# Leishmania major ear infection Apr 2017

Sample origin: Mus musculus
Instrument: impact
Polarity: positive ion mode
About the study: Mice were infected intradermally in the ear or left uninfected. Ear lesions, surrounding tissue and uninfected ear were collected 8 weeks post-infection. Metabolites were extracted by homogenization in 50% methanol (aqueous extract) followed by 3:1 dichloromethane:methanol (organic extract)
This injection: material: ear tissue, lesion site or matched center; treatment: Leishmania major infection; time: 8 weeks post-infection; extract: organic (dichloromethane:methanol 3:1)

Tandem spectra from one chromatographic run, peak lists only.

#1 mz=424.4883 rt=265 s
#1 (81.0782,970)
#2 (84.0504,433)
#3 (85.1100,655)
#4 (93.0766,491)
#5 (98.9886,725)
#6 (102.9740,515)
#7 (125.0026,491)
#8 (135.1219,433)
#9 (153.0300,526)
#10 (154.9532,409)
#11 (157.0136,491)
#12 (159.0019,433)
#13 (171.0287,515)
#14 (184.0769,1591)
#15 (198.9740,795)
#16 (208.9771,468)
#17 (214.2585,503)
#18 (304.1745,433)
#19 (331.2136,632)
#20 (367.3284,421)
#21 (401.2899,526)
#22 (424.4887,10000)

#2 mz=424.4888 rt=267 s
#1 (86.1024,1371)
#2 (91.0588,253)
#3 (95.0910,278)
#4 (98.9824,212)
#5 (102.9380,261)
#6 (130.0232,237)
#7 (131.9961,294)
#8 (135.0001,367)
#9 (164.0092,212)
#10 (167.0133,229)
#11 (172.1309,261)
#12 (172.9572,767)
#13 (184.0752,506)
#14 (190.9626,392)
#15 (194.0858,269)
#16 (198.9647,220)
#17 (241.1561,261)
#18 (259.0905,261)
#19 (286.0471,229)
#20 (293.1790,237)
#21 (391.1577,220)
#22 (424.4894,10000)

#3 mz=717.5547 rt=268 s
#1 (86.1033,2507)
#2 (125.0060,1853)
#3 (144.0692,419)
#4 (184.0769,10000)
#5 (185.0805,598)
#6 (264.2699,451)

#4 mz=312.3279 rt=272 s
#1 (88.0832,2418)
#2 (97.1073,784)
#3 (149.0194,980)
#4 (167.0059,784)
#5 (170.9771,686)
#6 (172.9624,817)
#7 (199.1492,850)
#8 (202.9694,588)
#9 (220.1446,948)
#10 (230.1416,850)
#11 (253.1156,948)
#12 (270.2788,2091)
#13 (307.0967,719)
#14 (310.3100,1046)
#15 (312.3293,10000)

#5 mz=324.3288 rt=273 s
#1 (85.1095,1283)
#2 (96.0861,412)
#3 (97.9708,412)
#4 (98.0682,460)
#5 (109.1058,436)
#6 (136.9332,872)
#7 (137.0276,436)
#8 (146.9978,799)
#9 (154.9451,775)
#10 (165.0489,412)
#11 (172.9575,654)
#12 (174.9890,799)
#13 (198.9801,339)
#14 (257.1868,339)
#15 (264.9369,629)
#16 (275.1941,702)
#17 (283.1281,605)
#18 (285.2829,1816)
#19 (298.2097,1041)
#20 (306.3206,1743)
#21 (308.3196,387)
#22 (324.3270,10000)

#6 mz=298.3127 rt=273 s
#1 (82.0628,902)
#2 (84.9673,1167)
#3 (102.9727,637)
#4 (117.0665,637)
#5 (118.9918,663)
#6 (132.0088,292)
#7 (136.9320,822)
#8 (154.9459,504)
#9 (213.0743,398)
#10 (220.0331,663)
#11 (230.1485,610)
#12 (234.8543,345)
#13 (242.2451,504)
#14 (256.2635,1167)
#15 (298.3126,10000)

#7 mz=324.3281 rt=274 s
#1 (81.0760,1399)
#2 (83.0936,355)
#3 (86.1028,480)
#4 (91.0601,605)
#5 (102.9712,564)
#6 (119.0136,417)
#7 (148.0097,417)
#8 (165.0555,313)
#9 (190.9653,960)
#10 (208.9300,397)
#11 (226.0109,501)
#12 (229.9523,417)
#13 (237.1218,313)
#14 (244.9380,543)
#15 (246.9083,522)
#16 (259.9604,292)
#17 (275.0548,459)
#18 (285.9993,313)
#19 (306.3133,1545)
#20 (313.7870,480)
#21 (322.2685,334)
#22 (324.3314,10000)

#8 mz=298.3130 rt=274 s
#1 (82.0720,458)
#2 (95.0569,568)
#3 (95.0912,502)
#4 (96.0871,655)
#5 (116.9896,546)
#6 (119.9219,437)
#7 (130.9379,699)
#8 (149.1443,699)
#9 (163.0042,458)
#10 (191.0977,393)
#11 (208.9469,458)
#12 (229.1217,393)
#13 (245.2433,262)
#14 (246.9065,349)
#15 (256.2200,764)
#16 (256.2650,2118)
#17 (257.2713,437)
#18 (296.1769,633)
#19 (298.3147,10000)

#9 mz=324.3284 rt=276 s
#1 (75.0511,542)
#2 (83.0930,651)
#3 (86.1056,1084)
#4 (88.1203,813)
#5 (95.0941,596)
#6 (106.1140,569)
#7 (110.1040,1437)
#8 (119.9310,569)
#9 (139.0197,732)
#10 (139.0384,840)
#11 (154.9377,786)
#12 (165.1570,922)
#13 (172.9534,1138)
#14 (174.9749,732)
#15 (190.9629,623)
#16 (194.1960,813)
#17 (251.9094,623)
#18 (268.1711,732)
#19 (285.2836,569)
#20 (286.8860,894)
#21 (306.3227,1003)
#22 (324.3281,10000)

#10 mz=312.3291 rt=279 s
#1 (79.0305,504)
#2 (84.0927,1007)
#3 (91.0563,384)
#4 (97.0746,528)
#5 (98.9848,623)
#6 (126.0028,792)
#7 (133.0568,528)
#8 (148.0873,456)
#9 (174.9916,863)
#10 (193.0774,671)
#11 (220.0162,456)
#12 (233.0724,600)
#13 (251.0883,456)
#14 (256.2642,792)
#15 (270.2797,1199)
#16 (310.2982,695)
#17 (312.3287,10000)

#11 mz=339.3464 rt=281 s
#1 (79.0624,1963)
#2 (81.0769,3243)
#3 (83.0568,2534)
#4 (83.0923,10000)
#5 (86.1049,2192)
#6 (93.0765,6781)
#7 (95.0927,3333)
#8 (97.0701,2512)
#9 (97.1066,4018)
#10 (100.0823,2878)
#11 (109.1092,2375)
#12 (111.0862,3037)
#13 (121.1071,3698)
#14 (135.1248,3037)
#15 (149.1348,3311)
#16 (163.1522,2283)
#17 (184.0779,1553)
#18 (254.2462,1712)
#19 (303.3068,3333)
#20 (321.3162,2969)
#21 (322.3265,2260)
#22 (339.3475,4408)

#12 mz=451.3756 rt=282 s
#1 (85.1080,1207)
#2 (91.0644,1035)
#3 (94.0714,665)
#4 (96.0540,591)
#5 (107.0260,887)
#6 (113.0033,1084)
#7 (136.9395,665)
#8 (154.9490,1108)
#9 (155.0359,616)
#10 (165.0069,591)
#11 (172.9557,1035)
#12 (190.9664,1232)
#13 (201.0524,739)
#14 (208.0522,714)
#15 (228.2724,837)
#16 (266.0818,640)
#17 (312.0766,640)
#18 (337.2045,813)
#19 (341.2357,2118)
#20 (359.2538,813)
#21 (368.3587,591)
#22 (451.3755,10000)

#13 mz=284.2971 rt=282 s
#1 (79.0620,262)
#2 (82.0764,504)
#3 (83.0934,708)
#4 (84.0868,4026)
#5 (86.0660,330)
#6 (91.0636,281)
#7 (95.0954,427)
#8 (109.0846,291)
#9 (111.1074,242)
#10 (115.9697,242)
#11 (121.1034,272)
#12 (134.0828,310)
#13 (135.9800,291)
#14 (149.9543,369)
#15 (184.0919,291)
#16 (202.8762,301)
#17 (220.1493,310)
#18 (229.0559,320)
#19 (266.2893,844)
#20 (267.2949,466)
#21 (276.1342,281)
#22 (284.2979,10000)

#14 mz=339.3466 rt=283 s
#1 (79.0612,5444)
#2 (81.0771,5444)
#3 (82.0800,1365)
#4 (83.0929,10000)
#5 (85.1088,1210)
#6 (86.0665,3066)
#7 (91.0605,1547)
#8 (93.0759,4895)
#9 (95.0918,4910)
#10 (97.0705,1674)
#11 (97.1079,2335)
#12 (100.0828,2981)
#13 (107.0898,3291)
#14 (109.1085,1801)
#15 (114.0966,3193)
#16 (121.1075,3994)
#17 (135.1215,1251)
#18 (184.1749,1632)
#19 (254.2494,1337)
#20 (303.3090,2546)
#21 (321.3180,3193)
#22 (339.3450,3601)

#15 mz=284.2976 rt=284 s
#1 (81.0744,205)
#2 (83.0926,1180)
#3 (84.0880,2147)
#4 (85.0906,160)
#5 (85.1092,145)
#6 (94.0850,108)
#7 (95.0940,100)
#8 (97.1075,89)
#9 (98.1017,402)
#10 (99.1106,97)
#11 (109.1084,93)
#12 (110.1008,108)
#13 (144.8107,119)
#14 (163.9644,89)
#15 (186.1855,123)
#16 (200.2076,112)
#17 (214.9039,100)
#18 (266.1865,115)
#19 (266.2886,1135)
#20 (271.1223,156)
#21 (280.9505,89)
#22 (284.2972,10000)

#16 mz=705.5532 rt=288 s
#1 (86.1031,3010)
#2 (104.1128,423)
#3 (125.0050,2708)
#4 (184.0770,10000)
#5 (185.0807,677)

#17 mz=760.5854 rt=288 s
#1 (86.1038,2196)
#2 (125.0048,2286)
#3 (184.0768,10000)
#4 (185.0803,811)

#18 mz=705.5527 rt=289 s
#1 (86.1031,2341)
#2 (125.0050,1798)
#3 (184.0770,10000)
#4 (185.0797,667)

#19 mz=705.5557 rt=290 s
#1 (86.1029,2460)
#2 (125.0048,2220)
#3 (184.0771,10000)
#4 (185.0803,652)

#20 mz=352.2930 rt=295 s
#1 (81.0657,818)
#2 (82.0713,1938)
#3 (86.1036,5278)
#4 (87.1083,585)
#5 (95.0800,493)
#6 (104.1141,476)
#7 (121.1066,493)
#8 (125.0053,6733)
#9 (184.0773,10000)
#10 (185.0795,618)
#11 (264.2708,5557)
#12 (265.2723,936)

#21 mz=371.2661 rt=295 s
#1 (79.0621,3911)
#2 (86.1039,2479)
#3 (87.1077,992)
#4 (104.1142,2837)
#5 (118.9246,1157)
#6 (125.0090,826)
#7 (136.9357,2396)
#8 (154.9493,1185)
#9 (156.9629,909)
#10 (162.9511,3525)
#11 (166.1653,854)
#12 (172.9547,2260)
#13 (180.9606,5537)
#14 (190.9670,4353)
#15 (198.9723,3828)
#16 (208.9713,964)
#17 (216.9844,10000)
#18 (261.1561,1377)
#19 (264.2710,2452)
#20 (270.0126,1322)
#21 (312.2217,1019)
#22 (362.7738,937)

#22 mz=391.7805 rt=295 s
#1 (79.0624,2120)
#2 (80.0651,2500)
#3 (86.1036,7026)
#4 (95.0948,1582)
#5 (104.1135,5854)
#6 (118.9251,4463)
#7 (136.9362,7754)
#8 (139.0338,1930)
#9 (154.9469,4368)
#10 (172.9552,10000)
#11 (180.9615,8384)
#12 (184.0772,5000)
#13 (190.9688,5220)
#14 (198.9725,9302)
#15 (216.9800,9209)
#16 (240.0365,1836)
#17 (258.0471,2089)
#18 (264.2690,5127)
#19 (362.7608,3132)
#20 (371.2416,1456)
#21 (371.2738,1993)
#22 (371.7728,5000)

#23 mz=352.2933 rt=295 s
#1 (81.0631,536)
#2 (82.0718,2474)
#3 (86.1033,6562)
#4 (87.1062,526)
#5 (96.0874,820)
#6 (98.9903,1631)
#7 (104.1138,457)
#8 (117.0005,545)
#9 (125.0055,6377)
#10 (184.0773,10000)
#11 (185.0834,596)
#12 (264.2722,3877)
#13 (265.2751,1333)

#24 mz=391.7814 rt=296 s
#1 (82.0719,3352)
#2 (86.1039,8677)
#3 (104.1132,3242)
#4 (118.9246,2244)
#5 (136.9345,6782)
#6 (154.9482,2460)
#7 (162.9505,6514)
#8 (172.9577,6079)
#9 (180.9623,7485)
#10 (184.0760,4946)
#11 (190.9680,7241)
#12 (198.9732,8945)
#13 (216.9813,10000)
#14 (234.9909,2108)
#15 (253.1461,2028)
#16 (258.0437,2542)
#17 (264.2701,6162)
#18 (265.2733,1649)
#19 (362.2685,5190)
#20 (362.7677,1649)
#21 (371.2690,2433)
#22 (371.7669,2108)

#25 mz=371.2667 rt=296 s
#1 (79.0621,1724)
#2 (86.1012,3062)
#3 (91.0617,2413)
#4 (104.1137,2585)
#5 (118.9007,1552)
#6 (118.9241,6162)
#7 (136.9349,7456)
#8 (154.9457,5303)
#9 (162.9517,3835)
#10 (172.9541,5864)
#11 (176.9314,1509)
#12 (180.9591,4353)
#13 (184.0786,4094)
#14 (190.9654,3706)
#15 (198.9703,7285)
#16 (216.9808,10000)
#17 (238.8906,1638)
#18 (258.0411,2803)
#19 (264.2711,3923)
#20 (362.2592,2673)
#21 (362.7462,1422)
#22 (371.2700,4568)

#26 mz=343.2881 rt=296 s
#1 (79.0489,461)
#2 (81.0616,615)
#3 (81.0759,549)
#4 (82.0717,1846)
#5 (83.0754,461)
#6 (86.1040,4702)
#7 (87.1031,527)
#8 (96.0910,593)
#9 (97.0979,593)
#10 (98.9902,2659)
#11 (100.0689,461)
#12 (105.0770,747)
#13 (118.9851,593)
#14 (125.0033,3384)
#15 (126.0068,461)
#16 (179.1781,769)
#17 (184.0771,10000)
#18 (185.0822,681)
#19 (212.0943,703)
#20 (251.2599,571)
#21 (264.2738,5933)
#22 (341.3643,3164)

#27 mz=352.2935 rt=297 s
#1 (81.0641,406)
#2 (82.0713,900)
#3 (86.1040,3335)
#4 (96.0863,438)
#5 (98.9912,1785)
#6 (104.1145,756)
#7 (125.0048,4233)
#8 (184.0778,10000)
#9 (185.0791,664)
#10 (264.2726,5068)
#11 (265.2754,945)

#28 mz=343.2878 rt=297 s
#1 (80.0583,876)
#2 (82.0721,4954)
#3 (86.1045,6162)
#4 (93.0716,604)
#5 (94.0649,755)
#6 (95.0809,786)
#7 (96.8887,997)
#8 (98.9888,2054)
#9 (116.9977,725)
#10 (124.9675,725)
#11 (125.0042,8521)
#12 (150.0071,755)
#13 (163.9964,695)
#14 (179.1799,695)
#15 (184.0756,10000)
#16 (208.9393,725)
#17 (250.2490,695)
#18 (256.2653,725)
#19 (264.2688,9639)
#20 (265.2716,634)
#21 (295.0919,725)
#22 (341.3485,1993)

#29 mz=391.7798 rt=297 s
#1 (79.0608,2369)
#2 (86.1021,2578)
#3 (93.0755,1771)
#4 (96.0883,3411)
#5 (104.1139,4192)
#6 (118.9253,3386)
#7 (136.9341,3333)
#8 (154.9460,6196)
#9 (162.9539,7134)
#10 (172.9550,7031)
#11 (180.9617,8882)
#12 (184.0781,4480)
#13 (190.9665,5234)
#14 (198.9727,8931)
#15 (216.9784,9375)
#16 (217.9850,2135)
#17 (234.9946,1979)
#18 (258.0380,2891)
#19 (264.2714,7993)
#20 (362.2663,3516)
#21 (371.2645,10000)
#22 (380.2746,5728)

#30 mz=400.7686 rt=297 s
#1 (82.0730,1134)
#2 (86.1050,2869)
#3 (93.0764,997)
#4 (95.0904,997)
#5 (98.9897,1025)
#6 (102.0982,1653)
#7 (116.9899,1434)
#8 (125.0050,3838)
#9 (131.0065,916)
#10 (133.0059,683)
#11 (136.9380,1134)
#12 (153.0303,888)
#13 (156.0021,1134)
#14 (170.0106,724)
#15 (182.0149,697)
#16 (184.0775,10000)
#17 (185.0047,765)
#18 (190.9680,779)
#19 (198.9714,1188)
#20 (234.9510,738)
#21 (248.0578,792)
#22 (255.0101,683)
